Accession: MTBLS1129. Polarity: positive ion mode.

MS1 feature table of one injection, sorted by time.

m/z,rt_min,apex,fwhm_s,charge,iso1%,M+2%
664.883,4.00,6.9e4,2,-,-,-
515.517,4.00,6.5e4,2,-,-,-
518.920,4.00,6.5e4,2,-,-,-
535.105,4.00,5.0e4,2,1,46,-
667.384,4.00,4.4e4,5,-,-,-
519.118,4.00,4.3e4,1,-,-,-
530.703,4.00,3.9e4,2,-,-,-
531.904,4.00,3.5e4,1,-,-,-
537.510,4.00,3.4e4,2,-,-,-
632.887,4.00,3.3e4,1,-,-,-
544.709,4.00,3.2e4,2,-,-,-
649.624,4.00,2.1e4,1,-,-,-
669.154,4.00,1.2e5,2,-,-,-
891.539,4.00,1.1e5,2,3,114,-
537.741,4.00,1.1e5,2,-,-,-
535.319,4.00,9.9e4,2,-,-,-
669.407,4.00,9.1e4,2,-,-,-
524.323,4.00,8.0e4,2,-,-,-
542.910,4.00,7.9e4,2,-,-,-
664.157,4.00,7.1e4,2,-,-,-
664.635,4.00,6.9e4,2,2,72,-
648.145,4.00,6.9e4,2,-,-,-
543.912,4.00,6.6e4,2,-,-,-
538.509,4.00,6.3e4,2,-,-,-
539.507,4.00,5.2e4,2,-,-,-
554.530,4.00,5.1e4,2,-,-,-
644.392,4.00,5.0e4,3,-,-,-
668.630,4.00,3.3e4,2,-,-,-
546.310,4.00,3.0e4,2,-,-,-
540.511,4.00,3.0e4,2,-,-,-
884.882,4.00,1.7e4,1,-,-,-
680.411,4.01,1.2e5,3,-,-,-
670.658,4.01,1.0e5,2,-,-,-
533.129,4.01,9.4e4,3,-,-,-
675.893,4.01,9.1e4,2,-,-,-
906.212,4.01,8.1e4,2,3,137,-
675.643,4.01,8.0e4,2,2,72,-
677.394,4.01,4.8e4,2,-,-,-
540.709,4.01,4.0e4,2,-,-,-
689.396,4.01,3.9e4,2,-,-,-
541.933,4.02,1.0e5,3,-,-,-
686.896,4.02,6.6e4,2,-,-,-
670.159,4.02,6.2e4,2,-,-,-
686.644,4.02,6.0e4,2,2,99,-
548.310,4.02,5.5e4,3,-,-,-
552.714,4.02,5.4e4,2,-,-,-
557.115,4.02,5.0e4,2,-,-,-
690.646,4.02,4.1e4,2,-,-,-
908.201,4.02,3.0e4,2,-,-,-
681.670,4.03,1.2e5,1,-,-,-
564.152,4.03,1.1e5,2,-,-,-
548.939,4.03,9.9e4,2,-,-,-
545.534,4.03,9.5e4,1,-,-,-
560.520,4.03,9.2e4,2,-,-,-
921.552,4.03,9.1e4,3,-,-,-
697.901,4.03,8.5e4,2,-,-,-
697.651,4.03,8.3e4,1,2,63,-
564.922,4.03,7.6e4,2,-,-,-
565.920,4.03,7.1e4,2,-,-,-
561.518,4.03,6.4e4,2,-,-,-
549.515,4.03,5.1e4,2,-,-,-
921.891,4.03,4.8e4,2,-,-,-
681.896,4.03,3.8e4,2,2,87,-
549.313,4.03,3.2e4,3,-,-,-
608.701,4.03,3.0e4,2,-,-,-
701.652,4.03,3.0e4,1,-,-,-
550.735,4.03,1.1e5,3,-,-,-
701.434,4.03,1.1e5,2,-,-,-
935.562,4.03,1.1e5,2,3,112,-
554.343,4.03,1.1e5,1,-,-,-
569.323,4.03,1.1e5,2,-,-,-
701.927,4.03,8.6e4,2,2,135,-
570.324,4.03,8.5e4,2,1,47,-
558.318,4.03,6.0e4,2,-,-,-
571.126,4.03,5.1e4,2,-,-,-
677.158,4.03,5.0e4,1,-,-,-
572.726,4.03,4.6e4,1,-,-,-
566.923,4.03,4.3e4,2,-,-,-
614.713,4.03,2.8e4,3,-,-,-
579.132,4.04,8.1e4,2,1,54,-
712.447,4.04,7.6e4,1,-,-,-
708.907,4.04,7.1e4,2,-,-,-
708.656,4.04,6.9e4,2,2,80,-
574.726,4.04,6.2e4,2,1,60,-
567.123,4.04,5.7e4,2,-,-,-
567.323,4.04,5.1e4,1,-,-,-
712.660,4.04,3.8e4,1,-,-,-
563.145,4.04,1.1e5,2,-,-,-
568.346,4.04,1.0e5,2,-,-,-
950.236,4.04,9.9e4,2,3,114,-
712.917,4.04,9.7e4,2,-,-,-
713.431,4.04,9.0e4,1,-,-,-
578.126,4.04,8.6e4,3,-,-,-
582.532,4.04,7.3e4,2,-,-,-
719.912,4.04,6.3e4,2,-,-,-
581.535,4.04,5.2e4,2,-,-,-
476.627,4.04,4.4e4,4,-,-,-
579.930,4.04,4.1e4,1,-,-,-
652.727,4.04,3.5e4,2,3,107,-
582.362,4.05,1.1e5,2,-,-,-
571.952,4.05,1.0e5,2,-,-,-
714.687,4.05,9.7e4,1,-,-,-
583.534,4.05,7.5e4,2,1,59,-
719.667,4.05,7.3e4,2,-,-,-
729.174,4.05,7.3e4,1,-,-,-
575.931,4.05,6.6e4,2,-,-,-
599.942,4.05,5.8e4,1,-,-,-
588.736,4.05,5.4e4,2,-,-,-
598.944,4.05,4.0e4,1,-,-,-
644.062,4.05,3.6e4,2,-,-,-
587.937,4.05,1.1e5,2,-,-,-
725.438,4.05,1.1e5,2,-,-,-
735.193,4.05,1.0e5,2,-,-,-
964.908,4.05,8.6e4,2,3,151,-
584.736,4.05,8.2e4,2,-,-,-
592.336,4.05,8.1e4,3,-,-,-
575.559,4.05,8.0e4,1,-,-,-
730.673,4.05,7.8e4,2,2,84,-
730.921,4.05,7.6e4,1,-,-,-
730.423,4.05,4.8e4,1,-,-,-
687.754,4.05,4.7e4,3,-,-,-
599.374,4.06,1.2e5,2,-,-,-
595.743,4.06,1.2e5,2,-,-,-
596.742,4.06,1.2e5,2,-,-,-
594.765,4.06,1.2e5,2,-,-,-
585.963,4.06,1.2e5,3,-,-,-
979.589,4.06,1.1e5,2,3,132,-
580.756,4.06,1.0e5,2,-,-,-
734.927,4.06,1.0e5,2,2,75,-
733.706,4.06,1.0e5,2,-,-,-
593.742,4.06,8.3e4,2,-,-,-
601.142,4.06,7.3e4,2,-,-,-
741.431,4.06,5.7e4,1,2,124,-
593.536,4.06,5.5e4,1,-,-,-
504.300,4.06,5.5e4,1,-,-,-
593.338,4.06,5.4e4,3,-,-,-
495.969,4.06,4.1e4,2,-,-,-
629.053,4.06,4.0e4,4,-,-,-
667.739,4.06,3.8e4,3,-,-,-
406.248,4.06,3.8e4,3,-,-,-
740.952,4.06,1.2e5,2,-,-,-
613.179,4.06,1.2e5,2,-,-,-
994.930,4.06,1.2e5,2,-,-,-
589.557,4.06,1.1e5,2,-,-,-
603.401,4.06,1.1e5,2,-,-,-
608.180,4.06,1.0e5,2,-,-,-
605.546,4.06,9.4e4,2,-,-,-
604.545,4.06,9.3e4,2,-,-,-
602.343,4.06,6.8e4,2,-,-,-
741.676,4.06,6.7e4,2,-,-,-
995.267,4.06,6.2e4,1,-,-,-
498.639,4.06,5.9e4,2,-,-,-
606.347,4.06,5.2e4,2,-,-,-
658.739,4.06,4.4e4,4,-,-,-
757.205,4.07,1.2e5,2,-,-,-
756.221,4.07,1.1e5,1,-,-,-
613.351,4.07,1.1e5,3,-,-,-
612.206,4.07,1.0e5,2,-,-,-
745.950,4.07,9.8e4,2,-,-,-
511.648,4.07,9.6e4,4,3,52,-
752.936,4.07,8.8e4,1,-,-,-
747.432,4.07,8.2e4,3,-,-,-
752.684,4.07,7.4e4,2,-,-,-
601.971,4.07,7.4e4,1,-,-,-
602.544,4.07,6.7e4,1,-,-,-
648.897,4.07,6.2e4,5,-,-,-
491.298,4.07,6.1e4,8,3,80,-
609.945,4.07,6.1e4,2,-,-,-
617.752,4.07,5.8e4,2,-,-,-
503.142,4.07,5.3e4,1,-,-,-
702.764,4.07,4.8e4,5,-,-,-
747.180,4.07,4.4e4,1,-,-,-
756.943,4.07,9.7e4,2,-,-,-
614.970,4.07,9.6e4,1,-,-,-
598.366,4.07,9.5e4,1,-,-,-
505.981,4.07,9.1e4,3,3,71,-
757.456,4.07,8.7e4,2,-,-,-
622.156,4.07,8.2e4,2,-,-,-
506.147,4.07,6.9e4,2,-,-,-
763.688,4.07,6.9e4,1,2,86,-
611.148,4.07,6.7e4,2,-,-,-
618.750,4.07,6.3e4,1,-,-,-
597.963,4.07,6.1e4,1,-,-,-
615.349,4.07,5.9e4,2,-,-,-
726.109,4.07,4.1e4,2,-,-,-
711.764,4.07,4.0e4,4,-,-,-
696.753,4.07,3.5e4,2,-,-,-
630.964,4.08,1.1e5,1,1,60,-
773.968,4.08,1.1e5,2,-,-,-
630.788,4.08,9.9e4,1,-,-,-
612.375,4.08,8.5e4,2,-,-,-
614.350,4.08,8.0e4,2,-,-,-
774.952,4.08,7.7e4,2,-,-,-
769.446,4.08,7.4e4,2,-,-,-
763.942,4.08,7.3e4,2,-,-,-
518.149,4.08,7.3e4,2,-,-,-
626.562,4.08,6.5e4,2,-,-,-
517.985,4.08,6.5e4,2,-,-,-
513.645,4.08,6.1e4,2,-,-,-
627.558,4.08,6.1e4,1,-,-,-
